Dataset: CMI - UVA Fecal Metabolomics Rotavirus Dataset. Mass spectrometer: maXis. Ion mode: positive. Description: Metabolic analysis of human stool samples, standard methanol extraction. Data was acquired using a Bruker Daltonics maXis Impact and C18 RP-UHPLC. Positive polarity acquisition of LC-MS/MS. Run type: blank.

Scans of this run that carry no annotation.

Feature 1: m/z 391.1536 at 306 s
108.0842 11
117.0349 12
125.0650 13
130.8883 11
134.9497 10
139.0142 12
149.0256 19
175.9276 13
177.0334 12
178.0511 12
194.8960 14
201.9350 11
212.8939 10
225.0397 9
247.0068 9
262.0666 9
301.0569 9
304.9803 9
322.2439 9
324.1244 12
346.9722 11
391.1576 100

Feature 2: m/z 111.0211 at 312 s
77.9979 18
78.9996 50
79.0208 29
84.9953 9
85.0166 8
87.0042 87
88.0044 100
88.0232 29
89.0004 12
93.0064 10
96.0092 63
97.0102 85
97.9854 9
98.0091 18
100.0122 37
101.9488 15
104.9910 10
105.0152 21
106.0147 86
107.0123 17
108.0392 9
109.0212 10

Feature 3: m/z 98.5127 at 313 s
85.0203 5
86.0066 13
87.0045 84
88.0054 19
89.0013 15
90.0289 15
94.0299 17
96.0099 100
97.0102 78

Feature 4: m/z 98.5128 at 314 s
79.0089 10
84.0007 15
85.0221 15
86.0066 9
87.0042 100
88.0031 11
88.0254 14
90.9468 11
95.0132 10
96.0105 60
97.0080 55

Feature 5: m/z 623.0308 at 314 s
134.0143 20
186.9630 18
212.9182 19
232.9244 51
245.9360 35
248.9170 27
250.9125 21
265.9414 22
267.9450 54
269.9394 39
274.9409 18
289.9401 27
331.9568 44
393.9776 79
416.9642 20
457.9863 30
476.0020 30
540.0024 27
555.9892 16
558.0231 27
577.2261 17
623.0361 100

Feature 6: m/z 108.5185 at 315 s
76.9990 10
78.0006 20
82.0181 9
82.9907 12
86.0051 18
87.0046 100
93.0346 7
96.0100 61
97.0119 14
97.0264 10
104.0371 11

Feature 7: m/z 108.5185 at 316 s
76.0194 11
77.0024 12
77.0236 14
81.0151 14
81.0711 10
86.0067 55
87.0043 100
90.9027 9
96.0092 57
97.0017 12
97.9457 10
100.0128 14
105.0140 12

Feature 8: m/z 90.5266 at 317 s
78.9995 11
79.0161 26
82.9965 16
85.0252 31
87.0034 74
88.0247 100
89.0212 14

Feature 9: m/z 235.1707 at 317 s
83.0104 12
152.0609 17
154.9700 22
156.9859 22
175.9761 14
176.0708 14
187.9661 12
190.1629 14
193.9727 13
194.9994 13
195.9875 10
199.0450 19
206.9569 11
212.9530 15
235.1697 100

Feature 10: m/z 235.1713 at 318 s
76.9330 4
84.9610 9
113.9392 5
127.1096 6
128.9481 6
133.9281 9
144.1084 5
152.9556 5
179.1054 27
184.8829 6
190.1635 7
195.1078 7
211.9560 8
212.8567 4
212.8766 5
219.1237 7
223.1375 5
224.0403 4
225.1234 8
227.0582 5
229.9429 12
235.1710 100

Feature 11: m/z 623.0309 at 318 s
123.0089 13
125.9914 21
141.0015 11
204.9774 15
207.9219 13
210.9225 13
239.0573 11
245.9407 13
246.9170 13
248.9173 14
288.9322 19
392.0016 11
393.9750 19
412.1232 12
434.9547 13
455.9885 22
475.9957 24
477.0025 12
539.9998 22
540.9858 20
621.4196 100
623.0280 55

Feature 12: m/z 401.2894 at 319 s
75.0261 6
81.0716 11
99.1168 8
111.0837 8
121.8493 7
128.9866 9
184.9401 7
188.9714 7
241.0613 7
261.0834 8
263.9583 6
306.1300 12
318.9809 7
325.8474 7
328.9698 6
333.2611 12
339.2324 8
345.1499 8
359.3419 8
392.2081 7
399.2429 10
401.2837 100

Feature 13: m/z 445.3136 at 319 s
83.0501 6
115.0884 6
144.0763 7
150.8948 7
190.9661 6
203.1091 8
216.0439 8
226.1017 7
244.0572 10
273.0029 7
277.0614 8
279.1838 6
291.0170 6
304.9514 7
308.8601 7
316.9846 6
332.8349 8
355.0339 8
387.1049 7
399.2309 6
421.0675 6
445.3185 100

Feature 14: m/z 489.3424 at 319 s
80.9496 8
125.0330 9
158.9965 11
162.0789 13
183.1353 9
205.0041 11
212.9552 10
246.9492 9
255.8324 10
265.0964 9
294.9125 10
301.8161 11
308.0845 11
349.0635 9
357.2523 11
402.9792 9
430.8752 11
438.2033 13
450.2463 9
459.0141 11
487.2816 12
489.3424 100

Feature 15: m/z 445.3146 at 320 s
97.0654 12
139.0051 18
155.0341 15
173.0834 14
190.8378 12
209.0276 14
219.9931 15
220.1245 13
231.0598 10
247.8916 19
253.9699 16
275.1657 17
300.8605 14
301.9234 16
304.9034 13
376.8435 11
390.3990 13
398.8528 12
401.2868 17
417.2582 12
421.1762 12
445.3184 100

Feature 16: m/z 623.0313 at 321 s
185.9407 33
205.9221 33
225.9304 29
228.9121 45
243.9417 30
246.9232 100
247.9372 42
254.9240 29
267.9431 35
270.9305 35
274.9305 73
287.9489 46
289.9404 33
296.9308 37
355.9877 34
373.9625 27
393.9709 57
455.9874 29
476.0000 49
540.0056 77
558.0178 31
623.0389 76

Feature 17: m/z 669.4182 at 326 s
109.1010 5
133.0866 8
171.0707 5
175.0388 4
178.1224 4
181.1417 4
183.0303 6
220.8748 4
250.8085 6
257.1386 7
264.9322 4
295.9942 7
330.0054 4
340.0056 4
343.7745 4
357.2264 4
424.2710 4
427.1578 5
463.2508 4
577.8972 5
604.0297 4
669.4236 100

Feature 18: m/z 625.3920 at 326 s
162.9612 6
177.0892 4
186.0883 6
227.9301 6
253.2047 4
254.9285 5
266.9287 4
274.9397 7
287.9484 8
289.9432 7
290.9271 5
331.9440 4
351.9592 4
393.9714 5
413.9846 4
439.9136 4
455.9856 4
477.9734 4
493.3067 5
622.0284 60
623.0367 15
625.3948 100

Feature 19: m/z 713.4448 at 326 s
80.9457 4
120.1008 4
123.0792 4
147.0274 4
189.8891 4
190.9273 5
214.8901 6
255.1398 5
268.0076 4
271.1553 4
279.2241 4
288.8053 4
289.9786 5
293.1346 4
321.9833 4
375.1540 4
421.0203 5
435.2340 4
540.5534 4
561.6599 5
640.0535 4
713.4449 100

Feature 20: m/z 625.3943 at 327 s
125.9933 4
176.0005 3
187.9503 6
199.0991 3
207.9166 3
227.9265 10
243.9422 4
245.9373 4
254.9299 6
285.9631 3
290.9389 3
310.9498 4
311.9452 5
391.2037 3
393.9702 3
469.8997 3
475.9890 5
540.0002 5
558.0045 5
622.0277 52
623.0258 11
625.3936 100

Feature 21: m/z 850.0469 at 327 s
127.0511 7
133.9833 11
158.0950 7
212.9149 10
224.0235 6
227.9305 9
228.9145 18
236.9624 6
243.9415 8
246.9221 7
248.9170 10
250.9155 7
299.9306 17
303.0515 8
339.9449 12
543.9604 10
675.9827 15
807.4045 9
807.9974 100
809.0070 26
845.5270 7
850.0551 12

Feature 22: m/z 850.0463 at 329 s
144.0989 4
149.9453 4
175.9911 6
207.9165 6
227.9267 14
245.9406 16
246.9207 10
248.9150 6
250.9135 4
341.0037 5
583.9879 6
656.0229 4
675.9799 9
693.9766 4
808.0018 100
809.0090 17
850.0446 11

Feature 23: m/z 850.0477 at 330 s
153.0011 4
182.9728 4
245.9393 7
247.9297 6
248.9184 4
299.9235 4
345.0395 4
543.9586 4
583.9764 4
675.9756 4
808.0018 100
809.0082 15
810.0114 7
850.0446 16

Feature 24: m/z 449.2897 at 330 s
116.9735 7
137.0546 7
150.9787 6
155.0698 7
160.9901 7
169.0215 7
197.0780 7
231.0332 6
238.9714 7
243.0506 7
247.0428 10
253.9538 10
272.9736 7
328.3156 8
333.1352 9
344.7280 7
361.7867 7
365.1677 6
408.9471 6
409.2789 7
430.9947 6
449.2921 100

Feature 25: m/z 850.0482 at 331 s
149.9444 6
165.9419 7
226.9131 10
227.9270 7
243.9451 9
245.9365 7
246.9191 7
246.9444 7
247.9265 7
248.9164 6
319.9377 8
320.9200 9
328.9731 12
358.0604 7
431.9478 7
451.9668 8
502.9747 6
523.9516 8
675.9851 31
808.0026 100
809.0072 28
809.9860 7

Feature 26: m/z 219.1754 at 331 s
104.0589 7
113.0919 7
117.9571 5
119.0886 5
120.0851 4
120.9647 6
135.9302 19
135.9468 8
140.9982 4
141.0896 6
142.9427 4
153.9372 10
158.9796 4
159.1179 5
162.1322 4
171.9473 4
173.1009 5
176.9536 6
178.9558 4
189.1209 6
194.0881 7
219.1774 100

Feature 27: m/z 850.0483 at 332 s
115.9663 5
212.9137 7
225.1752 7
227.9291 9
229.1109 7
245.9394 13
297.9287 7
299.9292 5
319.1023 6
358.9643 5
388.9904 5
389.9729 5
390.8667 5
415.3793 7
451.9783 8
477.9704 6
675.9717 13
691.7128 6
694.0076 7
807.9991 100
808.9957 34
850.0485 23

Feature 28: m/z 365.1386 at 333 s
77.0051 9
80.9466 7
101.0238 9
149.0612 5
158.8790 6
162.9104 8
168.8643 5
194.9348 8
195.9428 9
209.0738 5
209.1159 7
216.9799 7
233.9366 9
237.0281 7
240.9626 8
246.8447 6
305.0912 6
309.2673 9
343.0030 9
346.9348 12
363.1778 10
365.1369 100

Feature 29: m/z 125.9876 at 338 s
84.9380 19
84.9601 100
92.0255 10
92.9498 9
97.0684 12
114.0205 10
115.9672 12
116.9723 14
119.9705 7
120.9734 8

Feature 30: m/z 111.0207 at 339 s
77.9992 10
79.0003 11
79.0180 13
83.9982 6
87.0047 41
88.0044 42
88.0257 17
89.0015 14
96.0101 38
97.0097 100
98.0077 27
100.0121 20
106.0156 72
107.0139 9
108.0403 8
109.0194 15
